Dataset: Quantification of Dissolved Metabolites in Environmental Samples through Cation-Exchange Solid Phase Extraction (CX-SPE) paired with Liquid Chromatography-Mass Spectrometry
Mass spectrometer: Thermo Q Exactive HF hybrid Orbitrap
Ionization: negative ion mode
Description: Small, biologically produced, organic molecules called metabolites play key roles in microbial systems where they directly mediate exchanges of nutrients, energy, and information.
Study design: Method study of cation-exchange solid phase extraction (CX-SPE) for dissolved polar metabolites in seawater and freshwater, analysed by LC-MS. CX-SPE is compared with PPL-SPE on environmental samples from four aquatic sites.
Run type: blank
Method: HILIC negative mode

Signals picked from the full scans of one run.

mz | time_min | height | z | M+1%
161.083 | 9.37 | 2.8e5 | - | -
156.056 | 9.37 | 2.7e5 | - | -
196.064 | 9.37 | 2.7e5 | - | -
239.106 | 9.37 | 2.6e5 | - | -
155.036 | 9.37 | 2.5e5 | - | -
176.082 | 9.37 | 2.5e5 | - | -
204.089 | 9.37 | 2.5e5 | - | -
203.094 | 9.37 | 2.4e5 | - | -
134.864 | 9.37 | 2.4e5 | - | -
94.029 | 9.37 | 2.4e5 | - | -
164.046 | 9.37 | 2.3e5 | - | -
346.873 | 9.37 | 2.3e5 | - | -
110.071 | 9.37 | 2.2e5 | - | -
237.090 | 9.37 | 2.2e5 | - | -
243.100 | 9.37 | 2.2e5 | - | -
230.105 | 9.37 | 2.2e5 | - | -
224.094 | 9.37 | 2.2e5 | - | -
255.100 | 9.37 | 2.2e5 | - | -
165.078 | 9.37 | 2.1e5 | - | -
211.074 | 9.37 | 2.1e5 | - | -
89.013 | 9.37 | 2.1e5 | - | -
228.070 | 9.37 | 2.1e5 | - | -
215.094 | 9.37 | 2.0e5 | - | -
191.057 | 9.37 | 1.9e5 | - | -
226.109 | 9.37 | 1.9e5 | - | -
182.047 | 9.37 | 1.9e5 | - | -
199.074 | 9.37 | 1.8e5 | - | -
241.085 | 9.37 | 1.8e5 | - | -
117.020 | 9.37 | 1.8e5 | - | -
170.047 | 9.37 | 1.7e5 | - | -
226.074 | 9.37 | 1.7e5 | - | -
229.084 | 9.37 | 1.7e5 | - | -
110.024 | 9.37 | 1.7e5 | - | -
242.176 | 9.37 | 1.6e5 | - | -
142.040 | 9.37 | 1.6e5 | - | -
348.870 | 9.37 | 1.6e5 | - | -
158.035 | 9.37 | 1.6e5 | - | -
242.105 | 9.37 | 1.5e5 | - | -
176.057 | 9.37 | 1.5e5 | - | -
115.029 | 9.37 | 1.4e5 | - | -
235.121 | 9.37 | 1.4e5 | - | -
122.071 | 9.37 | 1.4e5 | - | -
135.030 | 9.37 | 1.3e5 | - | -
119.061 | 9.37 | 1.3e5 | - | -
137.046 | 9.37 | 1.3e5 | - | -
146.046 | 9.37 | 1.2e5 | - | -
185.046 | 9.37 | 1.2e5 | - | -
203.057 | 9.37 | 1.2e5 | - | -
117.045 | 9.37 | 1.2e5 | - | -
162.030 | 9.37 | 1.1e5 | - | -
227.093 | 9.37 | 1.1e5 | - | -
136.862 | 9.37 | 1.1e5 | - | -
119.035 | 9.37 | 1.1e5 | - | -
123.067 | 9.37 | 1.1e5 | - | -
93.019 | 9.37 | 1.1e5 | - | -
222.078 | 9.37 | 1.1e5 | - | -
135.019 | 9.37 | 9.4e4 | - | -
215.056 | 9.37 | 9.1e4 | - | -
165.040 | 9.37 | 8.8e4 | - | -
93.045 | 9.37 | 7.8e4 | - | -
96.044 | 9.37 | 7.6e4 | - | -
229.072 | 9.37 | 7.4e4 | - | -
366.036 | 9.37 | 6.9e4 | - | -
378.146 | 9.37 | 6.8e4 | - | -
79.029 | 9.37 | 5.4e4 | - | -
99.044 | 9.37 | 5.3e4 | - | -
99.019 | 9.39 | 2.7e5 | - | -
114.019 | 9.39 | 2.7e5 | - | -
111.019 | 9.39 | 2.5e5 | - | -
111.055 | 9.39 | 2.4e5 | - | -
96.056 | 9.39 | 2.4e5 | - | -
125.035 | 9.39 | 2.3e5 | - | -
164.082 | 9.39 | 2.2e5 | - | -
88.003 | 9.39 | 2.2e5 | - | -
152.046 | 9.39 | 2.2e5 | - | -
162.078 | 9.39 | 2.1e5 | - | -
65.997 | 9.39 | 2.0e5 | - | -
96.008 | 9.39 | 2.0e5 | - | -
67.029 | 9.39 | 2.0e5 | - | -
127.050 | 9.39 | 1.9e5 | - | -
139.051 | 9.39 | 1.9e5 | - | -
128.034 | 9.39 | 1.8e5 | - | -
84.019 | 9.39 | 1.8e5 | - | -
249.970 | 9.39 | 1.8e5 | - | -
113.035 | 9.39 | 1.7e5 | - | -
188.094 | 9.39 | 1.6e5 | - | -
123.019 | 9.39 | 1.6e5 | - | -
140.046 | 9.39 | 1.6e5 | - | -
272.019 | 9.39 | 1.6e5 | - | -
193.073 | 9.39 | 1.6e5 | - | -
151.051 | 9.39 | 1.4e5 | - | -
150.030 | 9.39 | 1.4e5 | - | -
99.055 | 9.39 | 1.4e5 | - | -
102.055 | 9.39 | 1.4e5 | - | -
126.066 | 9.39 | 1.3e5 | - | -
199.062 | 9.39 | 1.3e5 | - | -
95.060 | 9.39 | 1.3e5 | - | -
138.030 | 9.39 | 1.3e5 | - | -
87.019 | 9.39 | 1.2e5 | - | -
232.084 | 9.39 | 1.1e5 | - | -
94.004 | 9.39 | 1.1e5 | - | -
126.030 | 9.39 | 1.0e5 | - | -
139.062 | 9.39 | 1.0e5 | - | -
100.003 | 9.39 | 1.0e5 | - | -
141.066 | 9.39 | 9.8e4 | - | -
112.039 | 9.39 | 9.7e4 | - | -
115.050 | 9.39 | 9.2e4 | - | -
61.027 | 9.39 | 8.2e4 | - | -
61.002 | 9.39 | 8.0e4 | - | -
116.034 | 9.39 | 7.6e4 | - | -
112.998 | 9.39 | 7.5e4 | - | -
245.116 | 9.39 | 7.4e4 | - | -
61.036 | 9.39 | 6.4e4 | - | -
215.068 | 9.39 | 5.5e4 | - | -
560.876 | 9.39 | 5.1e4 | - | -
471.944 | 9.39 | 4.1e4 | - | -
178.054 | 9.39 | 3.8e4 | - | -
61.017 | 9.40 | 1.8e5 | - | -
167.053 | 9.40 | 1.5e5 | - | -
125.071 | 9.40 | 4.3e4 | - | -
76.987 | 9.42 | 8.6e4 | - | -
143.034 | 9.44 | 1.6e5 | - | -
61.017 | 9.44 | 6.4e4 | - | -
121.029 | 9.47 | 2.7e5 | - | -
179.034 | 9.48 | 1.3e5 | - | -
135.044 | 9.48 | 9.2e4 | - | -
377.984 | 9.48 | 5.7e4 | - | -
146.024 | 9.53 | 6.8e4 | - | -
61.005 | 9.53 | 4.4e4 | - | -
243.088 | 9.53 | 4.0e4 | - | -
156.066 | 9.54 | 3.9e4 | - | -
108.019 | 9.56 | 2.7e5 | - | -
72.992 | 9.56 | 2.7e5 | - | -
135.067 | 9.56 | 2.6e5 | - | -
96.008 | 9.56 | 2.4e5 | - | -
137.035 | 9.56 | 2.0e5 | - | -
88.003 | 9.56 | 1.8e5 | - | -
119.024 | 9.56 | 1.7e5 | - | -
200.094 | 9.56 | 1.7e5 | - | -
128.034 | 9.56 | 1.6e5 | - | -
161.046 | 9.56 | 1.6e5 | - | -
160.062 | 9.56 | 1.4e5 | - | -
152.046 | 9.56 | 1.4e5 | - | -
87.019 | 9.56 | 1.3e5 | - | -
84.019 | 9.56 | 1.3e5 | - | -
178.062 | 9.56 | 1.2e5 | - | -
126.030 | 9.56 | 1.2e5 | - | -
138.030 | 9.56 | 1.1e5 | - | -
151.062 | 9.56 | 9.9e4 | - | -
94.040 | 9.56 | 9.5e4 | - | -
100.003 | 9.56 | 9.0e4 | - | -
158.046 | 9.56 | 9.0e4 | - | -
230.105 | 9.56 | 8.8e4 | - | -
149.083 | 9.56 | 7.3e4 | - | -
112.051 | 9.56 | 7.1e4 | - | -
255.100 | 9.56 | 6.6e4 | - | -
200.057 | 9.56 | 6.6e4 | - | -
176.057 | 9.56 | 5.8e4 | - | -
149.054 | 9.56 | 4.8e4 | - | -
141.066 | 9.56 | 4.2e4 | - | -
125.071 | 9.56 | 4.0e4 | - | -
132.020 | 9.56 | 3.8e4 | - | -
114.935 | 9.58 | 1.8e5 | - | -
164.046 | 9.58 | 1.1e5 | - | -
154.061 | 9.58 | 8.9e4 | - | -
243.100 | 9.58 | 7.2e4 | - | -
154.087 | 9.58 | 5.1e4 | - | -
217.073 | 9.58 | 4.4e4 | - | -
118.014 | 9.59 | 5.4e4 | - | -
227.084 | 9.59 | 5.3e4 | - | -
78.966 | 9.61 | 2.3e5 | - | -
212.130 | 9.61 | 7.1e4 | - | -
258.921 | 9.61 | 3.8e4 | - | -
125.899 | 9.62 | 7.0e4 | - | -
212.877 | 9.62 | 3.7e4 | - | -
166.022 | 9.64 | 5.3e4 | - | -
211.277 | 9.64 | 4.4e4 | - | -
140.071 | 9.65 | 1.7e5 | - | -
76.003 | 9.65 | 7.6e4 | - | -
199.062 | 9.65 | 5.1e4 | - | -
537.213 | 9.67 | 4.8e4 | - | -
61.010 | 9.67 | 4.4e4 | - | -
88.987 | 9.69 | 2.0e5 | - | -
111.019 | 9.69 | 1.4e5 | - | -
155.045 | 9.69 | 1.2e5 | - | -
153.030 | 9.69 | 1.1e5 | - | -
112.014 | 9.69 | 6.8e4 | - | -
199.007 | 9.69 | 5.8e4 | - | -
218.105 | 9.69 | 4.3e4 | - | -
123.030 | 9.69 | 4.2e4 | - | -
147.056 | 9.69 | 4.2e4 | - | -
215.105 | 9.69 | 3.7e4 | - | -
136.862 | 9.70 | 4.6e4 | - | -
115.014 | 9.70 | 3.7e4 | - | -
141.000 | 9.72 | 1.4e5 | - | -
212.018 | 9.72 | 7.9e4 | - | -
211.074 | 9.72 | 5.7e4 | - | -
168.077 | 9.72 | 4.2e4 | - | -
218.068 | 9.72 | 4.1e4 | - | -
215.068 | 9.72 | 4.0e4 | - | -
172.070 | 9.72 | 3.7e4 | - | -
115.029 | 9.72 | 3.6e4 | - | -
61.002 | 9.73 | 2.4e5 | - | -
122.035 | 9.76 | 2.2e5 | - | -
113.023 | 9.76 | 3.8e4 | - | -
167.053 | 9.78 | 9.4e4 | - | -
94.997 | 9.78 | 5.1e4 | - | -
113.060 | 9.78 | 4.7e4 | - | -
156.951 | 9.78 | 4.0e4 | - | -
108.995 | 9.78 | 3.6e4 | - | -
125.899 | 9.79 | 8.0e4 | - | -
184.001 | 9.79 | 4.7e4 | - | -
560.876 | 9.79 | 4.2e4 | - | -
157.086 | 9.81 | 3.9e4 | - | -
167.053 | 9.83 | 9.6e4 | - | -
145.983 | 9.83 | 3.7e4 | - | -
176.994 | 9.86 | 2.1e5 | - | -
241.085 | 9.86 | 6.4e4 | - | -
124.001 | 9.86 | 5.4e4 | - | -
212.877 | 9.86 | 4.7e4 | - | -
240.089 | 9.86 | 4.5e4 | - | -
90.009 | 9.87 | 2.3e5 | - | -
115.029 | 9.87 | 5.8e4 | - | -
178.073 | 9.87 | 3.8e4 | - | -
87.019 | 9.89 | 9.9e4 | - | -
128.034 | 9.95 | 4.8e4 | - | -
198.954 | 9.97 | 4.0e4 | - | -
61.011 | 9.97 | 3.7e4 | - | -
199.007 | 10.00 | 5.4e4 | - | -
112.014 | 10.00 | 4.1e4 | - | -
117.045 | 10.00 | 4.1e4 | - | -
121.059 | 10.02 | 4.8e4 | - | -
199.073 | 10.02 | 4.8e4 | - | -
79.029 | 10.02 | 4.8e4 | - | -
170.046 | 10.02 | 4.4e4 | - | -
93.017 | 10.02 | 3.7e4 | - | -
61.001 | 10.03 | 2.8e5 | - | -
61.017 | 10.03 | 1.5e5 | - | -
227.085 | 10.03 | 5.4e4 | - | -
167.053 | 10.05 | 9.0e4 | - | -
297.153 | 10.05 | 3.8e4 | - | -
93.020 | 10.08 | 4.0e4 | - | -
124.051 | 10.09 | 1.5e5 | - | -
127.025 | 10.09 | 6.1e4 | - | -
227.087 | 10.09 | 5.1e4 | - | -
168.024 | 10.09 | 4.1e4 | - | -
61.005 | 10.09 | 4.0e4 | - | -
189.041 | 10.11 | 5.5e4 | - | -
180.041 | 10.11 | 4.2e4 | - | -
213.010 | 10.13 | 6.1e4 | - | -
109.051 | 10.14 | 3.8e4 | - | -
220.084 | 10.14 | 3.7e4 | - | -
79.956 | 10.16 | 2.2e5 | - | -
97.040 | 10.16 | 1.6e5 | - | -
212.133 | 10.16 | 7.8e4 | - | -
339.121 | 10.16 | 5.5e4 | - | -
287.912 | 10.16 | 5.5e4 | - | -
119.043 | 10.16 | 3.7e4 | - | -
126.030 | 10.16 | 3.7e4 | - | -
122.054 | 10.16 | 3.7e4 | - | -
141.000 | 10.17 | 1.5e5 | - | -
180.077 | 10.17 | 5.0e4 | - | -
97.971 | 10.17 | 4.9e4 | - | -
364.890 | 10.17 | 4.5e4 | - | -
84.044 | 10.17 | 4.3e4 | - | -
179.997 | 10.17 | 4.2e4 | - | -
207.050 | 10.17 | 3.9e4 | - | -
471.944 | 10.19 | 4.1e4 | - | -
177.981 | 10.21 | 8.5e4 | - | -
61.115 | 10.24 | 1.3e5 | - | -
108.995 | 10.24 | 3.7e4 | - | -
92.049 | 10.25 | 1.7e5 | - | -
61.017 | 10.25 | 9.7e4 | - | -
167.053 | 10.25 | 9.5e4 | - | -
102.055 | 10.27 | 9.7e4 | - | -
212.016 | 10.27 | 8.2e4 | - | -
61.027 | 10.27 | 7.8e4 | - | -
211.277 | 10.27 | 4.3e4 | - | -
122.035 | 10.29 | 2.8e5 | - | -
124.051 | 10.29 | 2.2e5 | - | -
61.998 | 10.29 | 9.0e4 | - | -
94.004 | 10.29 | 7.6e4 | - | -
255.100 | 10.29 | 4.6e4 | - | -
93.045 | 10.29 | 3.7e4 | - | -
210.078 | 10.30 | 8.6e4 | - | -
221.024 | 10.30 | 7.3e4 | - | -
158.035 | 10.30 | 4.6e4 | - | -
176.046 | 10.30 | 4.4e4 | - | -
101.023 | 10.32 | 1.1e5 | - | -
113.035 | 10.32 | 9.4e4 | - | -
137.046 | 10.32 | 5.4e4 | - | -
94.040 | 10.32 | 4.5e4 | - | -
148.062 | 10.32 | 4.4e4 | - | -
203.056 | 10.32 | 4.2e4 | - | -
61.002 | 10.33 | 1.8e5 | - | -
258.922 | 10.33 | 4.1e4 | - | -
212.017 | 10.35 | 7.9e4 | - | -
164.035 | 10.35 | 5.1e4 | - | -
135.019 | 10.35 | 4.1e4 | - | -
94.962 | 10.37 | 5.4e4 | - | -
215.093 | 10.37 | 3.9e4 | - | -
196.064 | 10.38 | 8.1e4 | - | -
297.154 | 10.38 | 4.2e4 | - | -
168.077 | 10.40 | 4.1e4 | - | -
199.007 | 10.40 | 3.7e4 | - | -
99.019 | 10.41 | 1.8e5 | - | -
111.019 | 10.41 | 1.3e5 | - | -
85.040 | 10.41 | 1.0e5 | - | -
76.003 | 10.41 | 6.4e4 | - | -
115.050 | 10.41 | 4.0e4 | - | -
139.006 | 10.46 | 2.5e5 | - | -
80.916 | 10.46 | 4.5e4 | - | -
322.886 | 10.48 | 3.7e4 | - | -
211.912 | 10.48 | 3.6e4 | - | -
61.017 | 10.49 | 2.2e5 | - | -
212.134 | 10.49 | 6.3e4 | - | -
233.155 | 10.49 | 4.1e4 | - | -
212.236 | 10.49 | 3.8e4 | - | -
72.992 | 10.51 | 1.5e5 | - | -
155.045 | 10.51 | 1.0e5 | - | -
179.057 | 10.51 | 1.0e5 | - | -
153.030 | 10.51 | 6.3e4 | - | -
176.046 | 10.51 | 5.8e4 | - | -
126.030 | 10.51 | 5.4e4 | - | -
135.019 | 10.51 | 5.2e4 | - | -
141.030 | 10.51 | 5.1e4 | - | -
229.084 | 10.51 | 4.3e4 | - | -
159.030 | 10.54 | 4.1e4 | - | -
115.075 | 10.56 | 1.5e5 | - | -
177.041 | 10.56 | 4.8e4 | - | -
215.093 | 10.56 | 4.5e4 | - | -
61.018 | 10.57 | 8.0e4 | - | -
94.962 | 10.57 | 5.5e4 | - | -
92.032 | 10.57 | 4.5e4 | - | -
123.067 | 10.62 | 4.4e4 | - | -
155.946 | 10.64 | 2.3e5 | - | -
61.001 | 10.64 | 2.1e5 | - | -
78.973 | 10.64 | 5.5e4 | - | -
179.034 | 10.64 | 3.7e4 | - | -
205.073 | 10.65 | 4.8e4 | - | -
121.059 | 10.65 | 4.0e4 | - | -
135.044 | 10.65 | 3.8e4 | - | -
312.012 | 10.70 | 1.3e5 | - | -
167.053 | 10.70 | 7.2e4 | - | -
268.902 | 10.70 | 5.3e4 | - | -
190.062 | 10.70 | 4.5e4 | - | -
156.951 | 10.70 | 3.9e4 | - | -
377.984 | 10.73 | 7.2e4 | - | -
252.101 | 10.73 | 4.0e4 | - | -
61.115 | 10.75 | 1.3e5 | - | -
89.013 | 10.78 | 1.4e5 | - | -
242.105 | 10.78 | 5.2e4 | - | -
211.074 | 10.78 | 5.1e4 | - | -
182.047 | 10.78 | 4.5e4 | - | -
61.017 | 10.80 | 6.1e4 | - | -
61.004 | 10.80 | 4.7e4 | - | -
145.983 | 10.80 | 4.5e4 | - | -
61.115 | 10.81 | 1.2e5 | - | -
61.027 | 10.81 | 8.7e4 | - | -
114.935 | 10.83 | 1.5e5 | - | -
143.034 | 10.83 | 9.1e4 | - | -
116.006 | 10.84 | 5.3e4 | - | -
170.046 | 10.84 | 3.9e4 | - | -
200.057 | 10.86 | 4.8e4 | - | -
94.997 | 10.86 | 4.2e4 | - | -
128.034 | 10.88 | 1.4e5 | - | -
155.045 | 10.88 | 1.1e5 | - | -
87.019 | 10.88 | 1.0e5 | - | -
153.030 | 10.88 | 1.0e5 | - | -
141.030 | 10.88 | 7.9e4 | - | -
126.030 | 10.88 | 5.3e4 | - | -
116.034 | 10.88 | 5.2e4 | - | -
126.019 | 10.88 | 5.0e4 | - | -
110.071 | 10.88 | 4.6e4 | - | -
118.941 | 10.88 | 4.2e4 | - | -
135.019 | 10.88 | 4.1e4 | - | -
168.041 | 10.88 | 3.8e4 | - | -
122.035 | 10.89 | 2.7e5 | - | -
310.903 | 10.89 | 1.3e5 | - | -
152.046 | 10.89 | 1.2e5 | - | -
212.131 | 10.89 | 7.0e4 | - | -
151.062 | 10.89 | 6.1e4 | - | -
88.987 | 10.89 | 6.0e4 | - | -
560.876 | 10.89 | 4.3e4 | - | -
146.045 | 10.89 | 3.8e4 | - | -
229.018 | 10.91 | 1.1e5 | - | -
205.073 | 10.91 | 5.6e4 | - | -
176.046 | 10.91 | 5.0e4 | - | -
226.073 | 10.91 | 4.6e4 | - | -
155.035 | 10.91 | 4.3e4 | - | -
94.040 | 10.91 | 4.3e4 | - | -
241.085 | 10.91 | 3.6e4 | - | -
138.019 | 10.92 | 1.5e5 | - | -
114.004 | 10.94 | 9.0e4 | - | -
157.086 | 10.94 | 3.9e4 | - | -
108.995 | 10.94 | 3.7e4 | - | -
66.009 | 10.96 | 2.3e5 | - | -
108.019 | 10.96 | 1.7e5 | - | -
69.008 | 10.96 | 8.9e4 | - | -
76.987 | 10.96 | 7.3e4 | - | -
